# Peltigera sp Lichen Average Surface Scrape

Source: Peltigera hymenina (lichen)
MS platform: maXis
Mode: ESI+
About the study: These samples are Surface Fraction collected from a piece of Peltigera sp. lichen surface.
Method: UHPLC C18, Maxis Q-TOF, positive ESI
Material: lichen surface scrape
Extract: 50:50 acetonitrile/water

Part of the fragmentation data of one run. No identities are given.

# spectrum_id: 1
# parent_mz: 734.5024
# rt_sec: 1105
ProductMz  I
226.9482  59
273.0115  33
449.3323  35
456.3800  43
474.3695  39
498.3778  45
664.4401  70
665.4525  46
712.5835  40
716.0038  35
730.4733  56
730.9706  100
731.4819  43
732.5616  37

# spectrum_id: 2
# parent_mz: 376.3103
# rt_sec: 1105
ProductMz  I
52.9133  4
135.1135  6
243.9355  11
257.0545  5
258.1342  5
265.1752  5
279.2185  5
281.0173  4
284.2933  5
306.1593  7
322.9178  5
337.1487  5
361.2916  7
376.3156  100

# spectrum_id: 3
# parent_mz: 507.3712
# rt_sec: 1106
ProductMz  I
95.0825  56
111.0789  56
137.1361  60
173.0725  64
288.9230  72
355.2976  62
371.1641  88
373.1530  56
437.2360  96
447.3533  100
464.2876  56
468.3234  59
478.5305  70
486.4007  57

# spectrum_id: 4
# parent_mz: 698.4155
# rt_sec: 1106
ProductMz  I
217.1033  6
226.9512  7
360.3209  100
361.3261  30
362.3298  5
499.8444  5
661.2656  5
664.4318  47
664.9327  21
665.4341  19
665.9452  11
694.7841  5
694.9413  10
695.4498  8

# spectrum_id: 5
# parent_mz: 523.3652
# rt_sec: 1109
ProductMz  I
79.9623  51
217.1069  91
224.0623  52
262.1412  51
279.2825  54
298.1373  48
357.2145  48
404.1458  53
445.8711  51
463.3492  100
481.3355  81
506.2337  52
517.8669  65
521.3932  88

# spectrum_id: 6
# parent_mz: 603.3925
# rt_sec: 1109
ProductMz  I
130.9952  24
136.0919  28
150.1334  26
173.0797  100
265.2602  26
265.9576  45
294.9420  24
313.2655  30
350.2072  29
358.1443  24
373.6814  34
564.3256  26
587.5673  30
601.3862  45

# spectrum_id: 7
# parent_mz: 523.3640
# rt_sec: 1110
ProductMz  I
173.1303  38
241.1402  36
261.1315  44
274.1011  37
318.9216  37
423.3668  37
427.2663  40
448.8093  37
463.3564  100
464.3394  34
469.2942  39
493.3700  35
506.4934  39
521.7966  36

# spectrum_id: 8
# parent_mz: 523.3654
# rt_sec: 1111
ProductMz  I
151.1129  42
195.0929  43
234.1873  49
298.8558  51
364.9599  45
378.2461  43
421.6893  41
436.6603  43
455.3120  50
456.2482  54
463.3528  100
479.3474  48
519.5484  52
521.3396  54

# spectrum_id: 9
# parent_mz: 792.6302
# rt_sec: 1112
ProductMz  I
197.0382  7
226.9446  8
248.1788  8
357.8880  7
359.9846  7
360.3235  9
362.9171  9
405.3070  7
451.3225  15
455.3124  100
456.3137  47
456.8393  9
457.3196  14
659.5637  7

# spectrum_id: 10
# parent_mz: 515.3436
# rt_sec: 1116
ProductMz  I
136.8707  97
173.1561  77
183.8801  75
226.9513  70
243.1003  83
243.9451  83
264.9293  78
265.9710  100
333.4137  90
426.9615  73
428.2085  73
445.2992  82
447.9196  97
451.3297  65

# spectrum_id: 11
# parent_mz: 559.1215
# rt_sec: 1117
ProductMz  I
158.1836  75
180.8963  72
207.1037  80
242.8395  71
270.9782  72
362.9127  86
374.4384  71
464.8026  72
490.7729  74
502.5939  80
508.5639  81
535.4366  100
556.3615  78
556.6249  77

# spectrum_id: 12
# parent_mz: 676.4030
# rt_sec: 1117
ProductMz  I
173.0792  16
226.9430  13
303.2341  10
395.3346  9
430.9088  16
613.1379  9
629.3454  15
630.3351  11
642.4215  100
642.9235  76
643.0383  10
643.4266  51
643.9257  20
644.4232  12
